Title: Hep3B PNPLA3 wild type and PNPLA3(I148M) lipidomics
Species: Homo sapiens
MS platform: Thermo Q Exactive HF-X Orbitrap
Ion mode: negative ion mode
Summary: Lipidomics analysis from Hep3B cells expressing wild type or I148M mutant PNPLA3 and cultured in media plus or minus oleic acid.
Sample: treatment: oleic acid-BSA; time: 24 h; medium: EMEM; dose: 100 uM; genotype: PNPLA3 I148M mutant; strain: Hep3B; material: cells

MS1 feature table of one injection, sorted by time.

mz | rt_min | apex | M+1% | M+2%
1096.8572 | 14.13 | 1.1e5 | - | -
752.5612 | 14.13 | 7.6e4 | - | -
297.1528 | 14.13 | 6.8e4 | - | -
1066.6720 | 14.13 | 5.1e4 | 51 | -
914.6398 | 14.13 | 5.1e4 | - | -
816.6121 | 14.15 | 1.8e5 | 48 | -
792.6075 | 14.15 | 1.3e5 | - | -
912.5728 | 14.15 | 8.6e4 | 59 | -
288.9364 | 14.15 | 5.5e4 | - | -
723.4964 | 14.15 | 4.9e4 | - | -
647.4657 | 14.15 | 4.6e4 | - | -
212.9644 | 14.15 | 4.5e4 | - | -
972.5178 | 14.16 | 8.6e4 | 58 | -
1040.5037 | 14.16 | 7.8e4 | - | -
407.1686 | 14.16 | 7.6e4 | - | -
232.9310 | 14.16 | 5.0e4 | - | -
1232.7479 | 14.16 | 4.8e4 | - | -
1034.4882 | 14.16 | 4.8e4 | - | -
852.5190 | 14.16 | 4.6e4 | 74 | -
768.9411 | 14.16 | 4.5e4 | - | -
959.5933 | 14.16 | 4.1e4 | - | -
1397.8507 | 14.18 | 4.0e5 | 74 | 39
904.5305 | 14.18 | 2.1e5 | 58 | -
1351.8453 | 14.18 | 1.3e5 | 86 | 35
898.5153 | 14.18 | 1.2e5 | 63 | -
932.6391 | 14.18 | 8.3e4 | 72 | -
966.5001 | 14.18 | 7.0e4 | 61 | -
882.5416 | 14.18 | 5.9e4 | 62 | -
750.5328 | 14.18 | 4.9e4 | - | -
865.5782 | 14.19 | 1.2e5 | - | -
811.5815 | 14.19 | 8.0e4 | - | -
934.6541 | 14.21 | 9.5e4 | - | -
770.6285 | 14.21 | 6.3e4 | - | -
496.4817 | 14.21 | 5.9e4 | - | -
1024.6608 | 14.22 | 4.1e5 | 53 | 21
840.6125 | 14.22 | 2.6e5 | 63 | -
778.6354 | 14.22 | 8.9e4 | - | -
203.0597 | 14.22 | 8.4e4 | - | -
626.5280 | 14.22 | 7.5e4 | - | -
965.6203 | 14.22 | 6.7e4 | 50 | -
653.5482 | 14.22 | 6.4e4 | - | -
1464.8919 | 14.22 | 6.0e4 | - | -
897.6314 | 14.24 | 2.8e5 | 57 | 15
991.6579 | 14.24 | 1.4e5 | 86 | -
590.5511 | 14.24 | 1.3e5 | 37 | -
627.5320 | 14.24 | 5.8e4 | - | -
846.5976 | 14.25 | 4.0e5 | 43 | -
1196.7885 | 14.25 | 2.6e5 | 64 | 27
826.6403 | 14.25 | 2.6e5 | 48 | 15
769.6240 | 14.25 | 1.6e5 | - | -
1104.5557 | 14.25 | 6.3e4 | - | -
890.5696 | 14.25 | 6.0e4 | - | -
894.6284 | 14.25 | 4.9e4 | - | -
885.6286 | 14.25 | 4.2e4 | - | -
968.5817 | 14.27 | 3.7e5 | 51 | -
1036.5683 | 14.27 | 1.2e5 | 68 | -
881.5333 | 14.27 | 9.2e4 | - | -
1030.5529 | 14.28 | 1.1e5 | 56 | -
1367.8392 | 14.28 | 7.1e4 | - | -
984.5570 | 14.28 | 5.8e4 | - | -
871.6151 | 14.29 | 2.9e5 | 47 | -
888.5735 | 14.29 | 2.1e5 | 58 | -
832.5329 | 14.29 | 1.5e5 | - | -
673.4813 | 14.29 | 1.5e5 | - | -
866.6286 | 14.29 | 1.4e5 | - | -
783.5739 | 14.29 | 1.4e5 | - | -
884.6273 | 14.29 | 1.3e5 | - | -
206.9722 | 14.29 | 1.3e5 | - | -
482.4660 | 14.29 | 7.9e4 | - | -
939.6060 | 14.29 | 7.0e4 | - | -
1688.2033 | 14.29 | 6.9e4 | 80 | -
744.6007 | 14.29 | 5.6e4 | - | -
935.6585 | 14.29 | 5.6e4 | - | -
297.1620 | 14.29 | 5.5e4 | - | -
208.4030 | 14.29 | 4.7e4 | - | -
965.6426 | 14.31 | 3.0e5 | 62 | -
962.5655 | 14.31 | 2.7e5 | - | -
916.5694 | 14.31 | 9.4e4 | - | -
947.5889 | 14.31 | 7.7e4 | - | -
942.5695 | 14.31 | 6.3e4 | - | -
1608.1949 | 14.31 | 6.0e4 | - | -
834.0520 | 14.31 | 6.0e4 | - | -
1591.2351 | 14.31 | 5.2e4 | - | -
510.4971 | 14.31 | 4.9e4 | - | -
818.5740 | 14.32 | 4.0e5 | 55 | -
836.6184 | 14.32 | 2.1e5 | - | -
849.5978 | 14.32 | 1.7e5 | - | -
1617.2496 | 14.32 | 9.2e4 | 94 | -
874.5784 | 14.34 | 4.1e5 | 45 | -
743.6046 | 14.34 | 2.4e5 | - | -
909.6420 | 14.34 | 2.1e5 | - | -
995.5999 | 14.34 | 1.3e5 | - | -
824.5820 | 14.34 | 6.0e4 | - | -
498.1529 | 14.34 | 4.5e4 | - | -
786.5272 | 14.35 | 1.4e5 | 53 | -
832.1854 | 14.35 | 8.2e4 | - | -
344.9789 | 14.35 | 7.8e4 | - | -
1595.2018 | 14.37 | 1.3e5 | - | -
688.5888 | 14.37 | 1.2e5 | 68 | -
795.6372 | 14.38 | 3.8e5 | - | -
906.5462 | 14.38 | 3.1e5 | 43 | -
214.3847 | 14.38 | 2.3e5 | - | -
900.5314 | 14.38 | 2.1e5 | 61 | -
994.5976 | 14.38 | 1.9e5 | - | -
1581.2291 | 14.38 | 1.8e5 | 65 | -
988.5800 | 14.38 | 1.8e5 | 71 | -
1672.2485 | 14.38 | 1.5e5 | 96 | -
1542.1463 | 14.38 | 1.4e5 | - | -
884.5587 | 14.38 | 1.2e5 | 64 | -
1544.1557 | 14.38 | 1.1e5 | - | -
727.6482 | 14.38 | 7.7e4 | - | -
1584.1939 | 14.40 | 3.2e5 | 99 | 42
902.6013 | 14.40 | 2.9e5 | - | -
1646.2324 | 14.40 | 2.8e5 | 97 | 59
1138.7455 | 14.40 | 1.8e5 | - | -
1643.2674 | 14.40 | 1.4e5 | - | -
1561.1871 | 14.40 | 1.2e5 | - | -
776.8439 | 14.40 | 9.0e4 | - | -
302.8281 | 14.40 | 8.5e4 | - | -
214.6559 | 14.40 | 8.3e4 | - | -
799.6059 | 14.41 | 2.9e5 | - | -
1620.2145 | 14.41 | 2.6e5 | 83 | 62
991.6349 | 14.41 | 8.2e4 | - | -
537.5263 | 14.41 | 5.5e4 | - | -
1516.1320 | 14.43 | 3.6e5 | 95 | 42
862.6356 | 14.43 | 2.3e5 | - | -
796.6422 | 14.43 | 2.2e5 | - | -
1669.2812 | 14.43 | 1.2e5 | 112 | -
770.1780 | 14.43 | 1.0e5 | - | -
214.1345 | 14.44 | 2.0e5 | - | -
1601.1520 | 14.44 | 1.7e5 | - | -
1555.2136 | 14.44 | 1.6e5 | 96 | 59
825.6495 | 14.44 | 1.2e5 | - | -
1626.1651 | 14.44 | 1.1e5 | - | -
839.6535 | 14.44 | 1.1e5 | - | -
738.6729 | 14.46 | 2.7e5 | - | -
750.5066 | 14.46 | 2.4e5 | - | -
848.5972 | 14.46 | 1.5e5 | - | -
946.5862 | 14.46 | 1.4e5 | - | -
910.6411 | 14.46 | 1.3e5 | - | -
636.5571 | 14.46 | 1.2e5 | - | -
739.6621 | 14.46 | 1.2e5 | - | -
751.5261 | 14.46 | 1.0e5 | - | -
942.5819 | 14.46 | 9.5e4 | - | -
1007.8973 | 14.46 | 8.7e4 | - | -
222.8777 | 14.46 | 7.9e4 | - | -
214.6609 | 14.46 | 5.8e4 | - | -
828.5161 | 14.47 | 1.8e5 | 83 | -
1506.1491 | 14.47 | 1.1e5 | 87 | -
746.5214 | 14.47 | 1.1e5 | - | -
738.6360 | 14.47 | 8.8e4 | - | -
744.4925 | 14.49 | 3.4e5 | - | -
1600.1478 | 14.49 | 2.2e5 | - | -
1512.0955 | 14.49 | 1.8e5 | 81 | -
917.6148 | 14.50 | 3.6e5 | 60 | -
942.4992 | 14.50 | 1.7e5 | - | -
815.5568 | 14.50 | 1.5e5 | - | -
948.5172 | 14.50 | 1.4e5 | - | -
744.4323 | 14.50 | 1.3e5 | - | -
1566.1450 | 14.50 | 1.2e5 | - | -
208.1519 | 14.50 | 9.4e4 | - | -
776.5586 | 14.52 | 2.8e5 | 77 | -
481.3322 | 14.52 | 1.7e5 | - | -
612.5589 | 14.52 | 1.5e5 | - | -
803.5847 | 14.52 | 1.4e5 | - | -
790.5590 | 14.52 | 1.1e5 | - | -
801.6292 | 14.52 | 8.4e4 | - | -
582.5299 | 14.52 | 7.5e4 | - | -
726.6456 | 14.53 | 3.4e5 | 22 | -
888.5741 | 14.53 | 3.3e5 | 49 | 30
829.5982 | 14.53 | 1.9e5 | - | -
1449.8438 | 14.53 | 1.5e5 | 97 | -
694.5997 | 14.53 | 1.5e5 | 53 | -
963.5684 | 14.53 | 1.3e5 | - | -
916.5702 | 14.53 | 1.1e5 | - | -
760.5140 | 14.53 | 9.3e4 | - | -
832.5332 | 14.55 | 1.5e5 | - | -
1643.2692 | 14.55 | 7.4e4 | - | -
1262.7585 | 14.56 | 1.7e5 | 61 | -
1148.7671 | 14.56 | 1.6e5 | 48 | -
774.5925 | 14.56 | 7.7e4 | - | -
840.6132 | 14.56 | 7.3e4 | - | -
903.6039 | 14.58 | 8.4e4 | - | -
964.5714 | 14.58 | 7.0e4 | - | -
832.7275 | 14.58 | 6.5e4 | - | -
1062.5851 | 14.58 | 5.9e4 | 72 | -
850.6002 | 14.59 | 6.2e4 | - | -
767.5437 | 14.59 | 5.4e4 | - | -
1056.5676 | 14.59 | 4.9e4 | - | -
688.5886 | 14.60 | 2.2e5 | 40 | -
1036.5701 | 14.60 | 1.3e5 | 61 | -
824.5803 | 14.60 | 7.2e4 | - | -
1014.5753 | 14.60 | 6.6e4 | - | -
1098.5396 | 14.60 | 6.3e4 | - | -
845.6044 | 14.60 | 6.2e4 | - | -
992.6382 | 14.60 | 4.3e4 | - | -
840.6678 | 14.60 | 4.0e4 | - | -
1335.8529 | 14.62 | 1.1e5 | 81 | -
207.0883 | 14.62 | 6.4e4 | - | -
800.6116 | 14.62 | 5.7e4 | - | -
715.6117 | 14.62 | 5.1e4 | - | -
984.5575 | 14.62 | 4.6e4 | - | -
910.5822 | 14.62 | 4.2e4 | - | -
1030.5525 | 14.64 | 1.0e5 | 62 | -
611.5635 | 14.64 | 9.7e4 | - | -
756.5770 | 14.64 | 9.1e4 | 63 | -
833.0302 | 14.64 | 5.6e4 | - | -
229.1077 | 14.64 | 4.1e4 | - | -
764.5587 | 14.65 | 1.3e5 | 52 | -
708.6149 | 14.65 | 1.1e5 | 38 | -
1452.8943 | 14.65 | 7.8e4 | 83 | -
834.5383 | 14.65 | 5.6e4 | - | -
486.9966 | 14.65 | 4.6e4 | - | -
892.6065 | 14.66 | 1.0e5 | - | -
750.5865 | 14.66 | 7.6e4 | - | -
803.5646 | 14.66 | 6.5e4 | - | -
780.6366 | 14.66 | 6.4e4 | - | -
1179.7820 | 14.66 | 4.6e4 | - | -
897.6319 | 14.68 | 2.9e5 | - | -
862.5586 | 14.68 | 2.2e5 | 56 | -
770.6320 | 14.68 | 7.8e4 | - | -
828.5769 | 14.68 | 5.7e4 | - | -
833.0608 | 14.68 | 5.2e4 | - | -
924.5289 | 14.68 | 4.9e4 | - | -
1164.7624 | 14.69 | 2.1e5 | 62 | 36
776.6026 | 14.69 | 9.2e4 | - | -
930.5456 | 14.69 | 7.9e4 | 40 | -
668.5842 | 14.69 | 6.5e4 | - | -
650.5727 | 14.69 | 6.5e4 | - | -
1097.8603 | 14.69 | 6.2e4 | - | -
853.6597 | 14.69 | 6.1e4 | - | -
917.5756 | 14.69 | 5.1e4 | - | -
959.6025 | 14.69 | 4.1e4 | - | -
864.5728 | 14.71 | 1.2e5 | 46 | -
894.6283 | 14.71 | 1.1e5 | 55 | -
736.5744 | 14.71 | 1.1e5 | 66 | 25
214.3866 | 14.71 | 7.3e4 | - | -
893.6103 | 14.71 | 5.9e4 | - | -
280.9829 | 14.71 | 5.9e4 | - | -
718.5614 | 14.71 | 5.6e4 | - | -
716.5237 | 14.71 | 4.4e4 | - | -
898.6353 | 14.72 | 1.6e5 | - | -
1397.8494 | 14.72 | 8.6e4 | 77 | -
769.6216 | 14.74 | 1.7e5 | 46 | 21
1423.8286 | 14.74 | 1.4e5 | 78 | 35
965.6195 | 14.74 | 7.8e4 | 61 | -
777.5489 | 14.74 | 7.3e4 | - | -
1321.3268 | 14.74 | 4.2e4 | 118 | -
952.6221 | 14.74 | 4.1e4 | - | -
223.0281 | 14.74 | 4.0e4 | - | -
1033.6073 | 14.75 | 4.4e4 | 60 | -
884.6387 | 14.78 | 3.4e5 | 69 | 18
1249.8158 | 14.78 | 1.9e5 | 69 | 32
882.6236 | 14.78 | 1.3e5 | 60 | -
692.5450 | 14.80 | 2.2e5 | 45 | -
829.6043 | 14.80 | 1.5e5 | - | -
612.5573 | 14.80 | 1.2e5 | 45 | -
624.5573 | 14.81 | 2.8e5 | 40 | -
732.5541 | 14.81 | 1.4e5 | - | -
680.5455 | 14.81 | 8.5e4 | 47 | -
872.5650 | 14.81 | 7.4e4 | - | -
899.6397 | 14.81 | 5.9e4 | - | -
876.6245 | 14.83 | 2.1e5 | 54 | 25
1305.8411 | 14.83 | 5.9e4 | 69 | -
1100.7074 | 14.83 | 4.7e4 | - | -
986.7141 | 14.84 | 7.5e4 | 67 | -
300.0964 | 14.86 | 9.5e4 | - | -
1309.8365 | 14.86 | 8.6e4 | 71 | 41
803.5891 | 14.87 | 1.8e5 | - | -
1173.7992 | 14.89 | 7.6e4 | 83 | -
871.5773 | 14.89 | 5.0e4 | - | -
724.5712 | 14.89 | 4.4e4 | - | -
1219.8035 | 14.90 | 1.8e5 | 78 | 31
407.1685 | 14.90 | 1.1e5 | - | -
1002.7095 | 14.90 | 1.0e5 | 48 | -
750.5865 | 14.90 | 5.9e4 | - | -
777.6345 | 14.92 | 1.9e5 | 51 | -
649.5136 | 14.92 | 1.3e5 | 42 | -
220.8771 | 14.92 | 8.4e4 | - | -
216.8792 | 14.92 | 7.7e4 | - | -
629.4430 | 14.92 | 5.3e4 | - | -
224.8799 | 14.92 | 5.0e4 | - | -
1314.7520 | 14.93 | 2.8e5 | 67 | 29
676.5886 | 14.93 | 2.8e5 | 51 | 10
1095.8534 | 14.93 | 2.4e5 | 69 | 33
744.5812 | 14.93 | 2.2e5 | - | -
1168.7509 | 14.93 | 2.0e5 | 70 | 55
222.8778 | 14.93 | 1.3e5 | - | -
811.5820 | 14.93 | 1.1e5 | - | -
1382.7413 | 14.93 | 9.5e4 | 57 | 36
1308.7352 | 14.93 | 8.1e4 | 77 | -
1262.7370 | 14.93 | 7.7e4 | 90 | 47
1330.7204 | 14.93 | 6.2e4 | 71 | -
658.4773 | 14.93 | 4.7e4 | - | -
1197.7759 | 14.93 | 4.3e4 | - | -
839.6178 | 14.93 | 4.2e4 | - | -
1398.7074 | 14.93 | 4.1e4 | 61 | -
685.5058 | 14.93 | 4.1e4 | - | -
866.5889 | 14.95 | 1.0e5 | 70 | -
219.8782 | 14.95 | 9.7e4 | - | -
1075.8838 | 14.95 | 6.3e4 | - | -
860.5894 | 14.95 | 5.0e4 | - | -
595.3251 | 14.95 | 4.9e4 | - | -
1038.6776 | 14.97 | 1.3e5 | 44 | 20
875.6861 | 14.97 | 1.3e5 | 47 | -
820.6081 | 14.97 | 8.3e4 | 55 | -
218.8776 | 14.97 | 5.7e4 | - | -
221.8784 | 14.97 | 5.1e4 | - | -
230.9312 | 14.97 | 4.4e4 | - | -
805.6436 | 14.98 | 2.4e5 | 48 | 12
1006.7033 | 14.98 | 6.0e4 | - | -
271.0159 | 14.99 | 1.6e5 | - | -
774.5877 | 14.99 | 1.0e5 | 46 | -
782.5710 | 14.99 | 6.1e4 | 48 | -
840.6572 | 15.01 | 2.8e5 | 60 | 17
940.6708 | 15.01 | 5.1e4 | - | -
706.5983 | 15.01 | 5.1e4 | 59 | -
828.5777 | 15.01 | 4.6e4 | - | -
226.9781 | 15.02 | 3.9e5 | - | -
872.6836 | 15.02 | 3.0e5 | 52 | 18
838.5583 | 15.02 | 2.3e5 | 50 | 16
1482.9041 | 15.04 | 3.3e5 | 86 | 45
906.5459 | 15.04 | 7.3e4 | 50 | -
202.9284 | 15.04 | 4.1e4 | - | -
1161.7353 | 15.06 | 1.1e5 | - | -
1449.8430 | 15.06 | 8.2e4 | 79 | 40
866.6306 | 15.06 | 7.6e4 | 62 | -
718.5624 | 15.06 | 5.3e4 | - | -
1381.8567 | 15.07 | 3.8e5 | 76 | 48
911.6480 | 15.07 | 2.4e5 | - | -
783.6371 | 15.07 | 1.1e5 | - | -
870.5634 | 15.07 | 8.3e4 | 59 | -
751.5152 | 15.07 | 8.1e4 | 45 | -
844.6084 | 15.07 | 4.1e4 | - | -
979.6347 | 15.10 | 7.4e4 | 55 | -
726.6250 | 15.12 | 2.6e5 | 58 | 16
1194.7739 | 15.12 | 2.4e5 | 62 | 51
650.5728 | 15.12 | 2.1e5 | 56 | -
794.6120 | 15.12 | 2.0e5 | 35 | -
912.6507 | 15.12 | 1.4e5 | 31 | -
1162.7379 | 15.12 | 7.2e4 | - | -
680.6195 | 15.13 | 9.7e4 | 56 | -
493.4625 | 15.13 | 7.8e4 | - | -
485.4197 | 15.13 | 6.7e4 | - | -
1193.7884 | 15.13 | 6.7e4 | - | -
1143.7367 | 15.13 | 6.4e4 | 72 | -
242.1758 | 15.13 | 6.2e4 | - | -
313.2384 | 15.13 | 5.9e4 | - | -
1347.8124 | 15.13 | 5.3e4 | 91 | -
784.6429 | 15.13 | 5.0e4 | - | -
1271.7671 | 15.13 | 4.9e4 | - | -
1236.7203 | 15.13 | 4.7e4 | - | -
525.4702 | 15.13 | 4.0e4 | - | -
613.5049 | 15.15 | 2.5e5 | 33 | -
1234.0429 | 15.15 | 1.8e5 | 67 | -
325.1841 | 15.15 | 1.6e5 | - | -
629.4913 | 15.15 | 1.1e5 | 59 | 43
692.5836 | 15.15 | 9.2e4 | - | -
283.2642 | 15.15 | 8.4e4 | - | -
455.4106 | 15.15 | 6.3e4 | - | -
771.3964 | 15.15 | 6.1e4 | - | -
739.5543 | 15.15 | 5.7e4 | - | -
285.2433 | 15.15 | 5.3e4 | - | -
479.4469 | 15.15 | 4.8e4 | - | -
525.4896 | 15.15 | 4.8e4 | - | -
536.8837 | 15.15 | 4.5e4 | - | -
683.5278 | 15.16 | 4.1e5 | 42 | 9
1106.7549 | 15.16 | 2.9e5 | 58 | 19
784.5864 | 15.16 | 2.8e5 | 47 | 18
1288.7358 | 15.16 | 1.4e5 | 62 | 30
473.2823 | 15.16 | 1.3e5 | - | -
1204.7933 | 15.16 | 1.3e5 | 62 | -
368.9614 | 15.16 | 1.2e5 | - | -
511.4731 | 15.16 | 1.1e5 | - | -
339.1998 | 15.16 | 1.0e5 | - | -
761.6053 | 15.16 | 7.9e4 | - | -
582.8804 | 15.16 | 7.6e4 | - | -
745.5624 | 15.16 | 6.6e4 | - | -
248.8912 | 15.16 | 6.6e4 | - | -
285.2069 | 15.16 | 6.5e4 | - | -
269.2121 | 15.16 | 6.4e4 | - | -
255.2327 | 15.16 | 6.3e4 | - | -
852.5744 | 15.16 | 6.3e4 | - | -
1356.7243 | 15.16 | 5.9e4 | 60 | -
309.1709 | 15.16 | 5.9e4 | - | -
283.1915 | 15.16 | 5.6e4 | - | -
297.1622 | 15.16 | 4.9e4 | - | -
469.4534 | 15.16 | 4.6e4 | - | -
1304.7074 | 15.16 | 4.3e4 | - | -
1260.0570 | 15.18 | 3.2e5 | 83 | 36
248.9725 | 15.18 | 2.5e5 | - | -
701.5839 | 15.18 | 2.5e5 | - | -
411.3843 | 15.18 | 1.2e5 | 33 | -
249.0314 | 15.18 | 1.1e5 | - | -
565.5566 | 15.18 | 1.0e5 | - | -
297.2433 | 15.18 | 8.6e4 | - | -
715.5523 | 15.18 | 8.3e4 | - | -
1142.7337 | 15.18 | 7.7e4 | - | -
239.0922 | 15.18 | 6.8e4 | - | -
579.5720 | 15.18 | 6.7e4 | - | -
